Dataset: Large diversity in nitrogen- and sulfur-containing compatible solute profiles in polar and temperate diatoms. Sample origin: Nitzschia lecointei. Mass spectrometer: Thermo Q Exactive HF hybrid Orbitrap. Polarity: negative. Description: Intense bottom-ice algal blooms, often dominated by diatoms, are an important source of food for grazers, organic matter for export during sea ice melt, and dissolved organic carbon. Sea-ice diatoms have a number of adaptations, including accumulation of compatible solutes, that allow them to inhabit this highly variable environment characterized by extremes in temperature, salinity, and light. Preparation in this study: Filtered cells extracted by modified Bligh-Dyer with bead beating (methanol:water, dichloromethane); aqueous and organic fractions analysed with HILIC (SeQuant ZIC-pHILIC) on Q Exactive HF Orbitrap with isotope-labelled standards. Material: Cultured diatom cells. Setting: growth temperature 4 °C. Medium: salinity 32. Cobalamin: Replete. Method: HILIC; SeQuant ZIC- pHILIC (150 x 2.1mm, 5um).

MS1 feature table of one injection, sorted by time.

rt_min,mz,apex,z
6.04,182.824,7.3e5,-
6.08,112.998,1.3e5,-
6.08,218.896,1.1e5,-
6.09,120.056,6.7e5,-
6.09,145.051,5.9e5,-
6.09,105.045,5.1e5,-
6.09,130.040,4.4e5,-
6.09,121.051,4.2e5,-
6.09,81.045,3.8e5,-
6.09,111.055,3.4e5,-
6.09,65.997,2.0e5,-
6.11,60.869,6.4e5,-
6.11,61.115,5.6e5,-
6.11,88.003,1.3e5,-
6.11,137.940,7.7e4,-
6.12,299.686,2.7e5,-
6.14,114.935,6.2e5,-
6.15,205.160,5.7e5,-
6.15,61.027,3.4e5,-
6.15,129.038,1.9e5,-
6.17,196.028,2.2e5,-
6.17,227.465,2.1e5,-
6.20,214.080,2.8e5,-
6.20,471.864,1.8e5,-
6.22,180.826,3.7e5,-
6.22,178.848,1.1e5,-
6.23,169.849,1.9e5,-
6.26,72.992,1.2e5,-
6.26,206.163,1.1e5,-
6.28,305.680,4.8e5,-
6.28,224.763,1.8e5,-
6.29,160.842,6.3e5,-
6.29,96.008,8.9e4,-
6.31,92.024,5.6e5,-
6.31,145.051,4.5e5,-
6.31,81.045,3.8e5,-
6.31,163.062,3.6e5,-
6.31,110.035,3.5e5,-
6.31,148.051,3.4e5,-
6.31,124.051,2.6e5,-
6.31,108.056,1.8e5,-
6.31,307.678,1.5e5,-
6.32,120.056,6.9e5,-
6.32,121.051,6.2e5,-
6.32,131.035,6.0e5,-
6.32,130.040,5.4e5,-
6.32,118.040,5.3e5,-
6.32,105.045,5.3e5,-
6.32,133.051,4.7e5,-
6.32,136.051,3.9e5,-
6.32,171.067,3.2e5,-
6.32,159.067,3.2e5,-
6.32,157.051,3.1e5,-
6.32,150.066,3.0e5,-
6.32,134.035,3.0e5,-
6.32,123.055,2.7e5,-
6.32,162.067,1.9e5,-
6.32,91.021,1.4e5,-
6.34,121.028,1.5e5,-
6.36,162.840,3.6e5,-
6.36,60.979,2.5e5,-
6.36,220.767,1.2e5,-
6.36,188.093,9.2e4,-
6.37,61.004,2.1e5,-
6.37,348.878,1.3e5,-
6.37,117.018,1.1e5,-
6.39,207.899,2.0e5,-
6.39,330.885,1.9e5,-
6.40,221.896,2.6e5,-
6.40,179.844,2.3e5,-
6.43,92.024,5.4e5,-
6.43,65.013,4.1e5,-
6.43,68.013,3.4e5,-
6.43,61.027,2.7e5,-
6.43,111.055,2.1e5,-
6.43,325.185,1.6e5,-
6.43,114.019,1.2e5,-
6.45,60.957,2.7e5,-
6.47,205.901,4.0e5,-
6.47,60.979,2.5e5,-
6.50,96.008,9.8e4,-
6.51,135.030,1.5e5,-
6.51,100.039,8.9e4,-
6.53,301.684,7.1e5,-
6.53,75.008,3.6e5,-
6.53,457.868,2.4e5,-
6.53,239.140,1.0e5,-
6.54,459.866,1.9e5,-
6.54,219.898,1.3e5,-
6.54,304.681,1.1e5,-
6.54,348.878,9.1e4,-
6.56,61.017,4.7e5,-
6.56,222.765,3.0e5,-
6.56,167.851,1.6e5,-
6.56,339.905,1.2e5,-
6.57,184.822,4.0e5,-
6.57,203.903,2.0e5,-
6.57,181.842,1.9e5,-
6.57,115.039,1.2e5,-
6.59,455.870,1.8e5,-
6.59,133.051,1.2e5,-
6.61,61.017,6.6e5,-
6.61,114.935,5.6e5,-
6.61,165.019,1.5e5,-
6.61,346.880,1.3e5,-
6.64,158.844,3.4e5,-
6.64,332.883,2.8e5,-
6.65,64.000,1.7e5,-
6.65,135.030,1.2e5,-
6.67,473.863,2.1e5,-
6.67,392.820,1.5e5,-
6.67,136.050,1.1e5,-
6.68,105.045,7.3e5,-
6.68,121.051,6.4e5,-
6.68,92.024,4.3e5,-
6.68,159.067,3.9e5,-
6.68,107.024,3.4e5,-
6.68,61.027,2.6e5,-
6.68,72.992,1.4e5,-
6.68,99.019,1.2e5,-
6.70,471.864,1.2e5,-
6.73,199.170,1.8e5,-
6.73,227.202,1.4e5,-
6.73,115.039,1.4e5,-
6.73,176.849,8.6e4,-
6.75,61.007,1.5e5,-
6.78,148.051,2.3e5,-
6.78,147.067,2.2e5,-
6.78,141.001,1.3e5,-
6.78,193.071,1.3e5,-
6.78,89.023,1.2e5,-
6.79,91.021,1.3e5,-
6.81,101.060,1.6e5,-
6.82,171.067,3.5e5,-
6.82,133.051,2.7e5,-
6.82,256.910,2.0e5,-
6.82,150.066,1.9e5,-
6.82,186.078,1.9e5,-
6.82,100.985,1.1e5,-
6.84,60.957,3.2e5,-
6.86,60.973,1.9e5,-
6.87,88.003,1.1e5,-
6.89,121.028,1.3e5,-
6.90,61.004,2.4e5,-
6.90,124.051,1.1e5,-
6.92,160.061,1.5e5,-
6.93,61.115,6.5e5,-
6.93,61.017,5.8e5,-
6.93,214.081,1.5e5,-
6.95,214.080,2.5e5,-
6.98,227.461,2.1e5,-
6.98,339.905,1.8e5,-
6.98,169.097,1.2e5,-
7.01,84.008,1.7e5,-
7.04,132.056,7.1e5,-
7.04,114.935,5.0e5,-
7.04,254.927,2.1e5,-
7.04,157.051,1.9e5,-
7.04,178.847,1.1e5,-
7.06,176.983,3.7e5,-
7.06,163.062,1.6e5,-
7.06,73.028,1.5e5,-
7.06,138.066,1.3e5,-
7.07,60.947,3.9e5,-
7.07,304.681,1.9e5,-
7.09,61.017,3.5e5,-
7.09,61.027,3.1e5,-
7.09,61.005,2.7e5,-
7.09,155.038,1.2e5,-
7.10,91.029,6.5e5,-
7.10,132.056,4.9e5,-
7.12,313.007,2.9e5,-
7.12,130.040,2.6e5,-
7.12,439.054,1.5e5,-
7.12,154.966,1.3e5,-
7.14,116.933,2.1e5,-
7.15,61.036,3.1e5,-
7.15,65.013,2.7e5,-
7.15,118.040,2.4e5,-
7.15,148.051,2.1e5,-
7.15,131.090,1.2e5,-
7.17,86.024,2.6e5,-
7.20,257.734,3.0e5,-
7.21,259.732,2.7e5,-
7.21,129.038,1.3e5,-
7.23,60.979,2.5e5,-
7.23,227.462,1.9e5,-
7.24,61.017,6.2e5,-
7.26,61.115,4.9e5,-
7.31,82.040,7.0e5,-
7.31,145.051,6.0e5,-
7.31,95.979,4.3e5,-
7.31,136.051,3.1e5,-
7.31,138.066,1.1e5,-
7.32,215.781,1.8e5,-
7.32,176.817,1.5e5,-
7.34,213.784,2.1e5,-
7.34,154.087,1.5e5,-
7.34,366.090,1.3e5,-
7.34,171.138,1.3e5,-
7.37,120.056,6.1e5,-
7.37,130.040,5.0e5,-
7.37,171.067,4.9e5,-
7.37,141.001,1.3e5,-
7.38,178.815,2.2e5,-
7.38,123.901,1.8e5,-
7.38,211.786,1.5e5,-
7.40,89.023,1.4e5,-
7.41,82.029,1.9e5,-
7.41,91.021,1.1e5,-
7.43,152.995,1.4e5,-
7.44,61.027,2.5e5,-
7.44,61.010,1.5e5,-
7.44,256.910,1.4e5,-
7.46,185.022,2.9e5,-
7.46,61.036,2.4e5,-
7.46,583.127,1.6e5,-
7.48,101.060,1.1e5,-
7.49,334.990,1.0e5,-
7.51,61.115,4.5e5,-
7.51,60.957,2.4e5,-
7.51,61.003,2.3e5,-
7.51,61.004,2.0e5,-
7.52,79.956,7.2e5,-
7.52,82.029,5.6e5,-
7.52,120.056,5.3e5,-
7.52,186.078,4.8e5,-
7.52,124.051,4.6e5,-
7.52,81.045,4.5e5,-
7.52,111.055,4.0e5,-
7.52,110.035,4.0e5,-
7.52,123.055,3.2e5,-
7.52,160.061,2.0e5,-
7.52,88.003,7.9e4,-
7.54,159.067,6.8e5,-
7.54,163.062,6.7e5,-
7.54,105.045,6.5e5,-
7.54,130.040,6.5e5,-
7.54,175.062,6.2e5,-
7.54,136.051,6.1e5,-
7.54,147.067,5.9e5,-
7.54,150.067,5.5e5,-
7.54,171.012,5.5e5,-
7.54,135.894,5.3e5,-
7.54,249.970,4.7e5,-
7.54,173.083,3.1e5,-
7.54,144.056,2.2e5,-
7.54,151.062,2.1e5,-
7.54,137.891,1.4e5,-
7.54,188.093,1.3e5,-
7.55,61.005,2.1e5,-
7.57,154.965,1.3e5,-
7.57,369.065,1.2e5,-
7.57,173.828,9.1e4,-
7.57,141.000,8.5e4,-
7.57,176.817,6.5e4,-
7.60,258.908,1.6e5,-
7.63,227.461,1.8e5,-
7.63,171.138,1.4e5,-
7.64,256.094,2.0e5,-
7.64,154.899,1.7e5,-
7.64,154.087,8.3e4,-
7.66,167.836,5.2e5,-
7.66,169.098,1.2e5,-
7.66,155.102,1.2e5,-
7.66,168.836,7.9e4,-
7.66,325.185,7.3e4,-
7.67,76.969,6.5e5,-
7.67,171.831,2.9e5,-
7.69,141.001,8.0e4,-
7.70,429.094,4.5e5,-
7.72,94.924,3.3e5,-
7.72,430.086,3.1e5,-
7.72,165.019,2.3e5,-
7.72,88.987,1.0e5,-
7.72,352.008,6.3e4,-
7.75,132.899,1.9e5,-
7.75,227.201,7.6e4,-
7.76,60.983,6.0e5,-
7.76,136.862,2.4e5,-
7.78,169.833,5.4e5,-
7.78,131.083,1.7e5,-
7.78,214.080,1.4e5,-
7.79,132.867,6.9e5,-
7.79,164.035,1.8e5,-
7.79,143.107,8.6e4,-
7.82,88.039,1.2e5,-
7.82,73.028,1.2e5,-
7.84,227.458,1.4e5,-
7.84,61.037,9.1e4,-
7.85,272.081,1.8e5,-
7.87,61.002,6.0e5,-
7.87,107.024,1.1e5,-
7.87,88.003,9.6e4,-
7.88,115.075,1.2e5,-
7.90,154.504,1.1e5,-
7.92,102.055,6.6e5,-
7.92,96.008,9.2e4,-
7.94,121.029,1.7e5,-
7.94,61.027,1.7e5,-
7.95,179.075,1.5e5,-
7.95,214.080,1.4e5,-
7.95,161.045,8.8e4,-
7.97,153.051,1.8e5,-
7.98,145.051,5.6e5,-
7.98,109.040,5.4e5,-
7.98,91.029,5.1e5,-
7.98,171.067,4.5e5,-
7.98,92.024,4.4e5,-
7.98,120.056,4.3e5,-
7.98,131.035,4.3e5,-
7.98,130.040,3.5e5,-
7.98,136.051,3.3e5,-
7.98,157.051,3.1e5,-
7.98,118.040,3.0e5,-
7.98,163.062,2.9e5,-
7.98,105.045,2.6e5,-
7.98,159.067,2.5e5,-
7.98,186.078,2.4e5,-
7.98,144.056,2.3e5,-
7.98,147.067,2.0e5,-
7.98,90.009,1.7e5,-
7.98,123.055,1.6e5,-
7.98,81.045,1.4e5,-
7.98,173.082,1.1e5,-
8.01,203.082,7.2e5,-
8.01,134.864,5.1e5,-
8.01,61.027,2.0e5,-
8.01,146.045,1.4e5,-
8.03,60.983,6.1e5,-
8.04,61.001,4.0e5,-
8.04,82.029,1.7e5,-
8.04,124.051,1.6e5,-
8.04,214.957,1.6e5,-
8.04,138.066,8.3e4,-
8.04,125.035,8.2e4,-
8.04,366.090,7.1e4,-
8.06,95.024,1.1e5,-
8.06,141.001,7.1e4,-
8.07,133.051,3.5e5,-
8.07,121.051,3.2e5,-
8.07,65.013,3.2e5,-
8.07,122.035,1.7e5,-
8.07,175.062,1.3e5,-
8.07,514.128,1.1e5,-
8.07,148.952,1.0e5,-
8.07,137.035,9.4e4,-
8.07,440.102,9.1e4,-
8.07,111.019,7.8e4,-
8.09,159.001,1.3e5,-
8.09,151.025,1.2e5,-
8.09,170.832,9.4e4,-
8.10,313.008,1.4e5,-
8.10,204.085,1.0e5,-
8.10,187.097,8.8e4,-
8.10,138.986,8.2e4,-
8.12,89.023,9.0e4,-
8.13,60.983,3.0e5,-
8.13,96.975,2.7e5,-
8.13,173.828,9.7e4,-
8.15,61.001,6.1e5,-
8.15,439.071,1.8e5,-
8.15,71.013,1.0e5,-
8.15,60.974,9.5e4,-
8.16,212.960,5.5e5,-
8.16,332.994,5.1e5,-
8.16,60.967,4.3e5,-
8.16,61.017,3.9e5,-
8.16,208.934,3.2e5,-
8.16,61.004,1.5e5,-
8.16,439.053,1.4e5,-
8.16,224.972,1.3e5,-
8.16,61.036,1.2e5,-
8.16,198.078,9.0e4,-
8.16,101.023,7.8e4,-
8.16,325.185,6.8e4,-
8.18,60.983,6.0e5,-
8.18,210.932,1.5e5,-
8.18,209.024,1.3e5,-
8.21,246.057,4.1e5,-
8.21,345.005,7.6e4,-
8.22,227.461,1.2e5,-
8.22,87.044,5.7e4,-
8.24,199.170,6.6e4,-
8.25,76.969,4.6e5,-
8.25,60.869,2.0e5,-
8.25,61.010,7.5e4,-
8.25,286.912,6.5e4,-
8.27,323.023,1.6e5,-
8.27,248.925,9.2e4,-
8.31,152.995,7.3e4,-
8.31,148.952,6.3e4,-
8.33,169.098,8.3e4,-
8.33,112.922,7.2e4,-
8.36,61.005,1.1e5,-
8.36,250.922,6.6e4,-
8.36,168.012,6.4e4,-
8.41,61.017,1.9e5,-
8.41,214.945,1.9e5,-
8.41,196.064,1.6e5,-
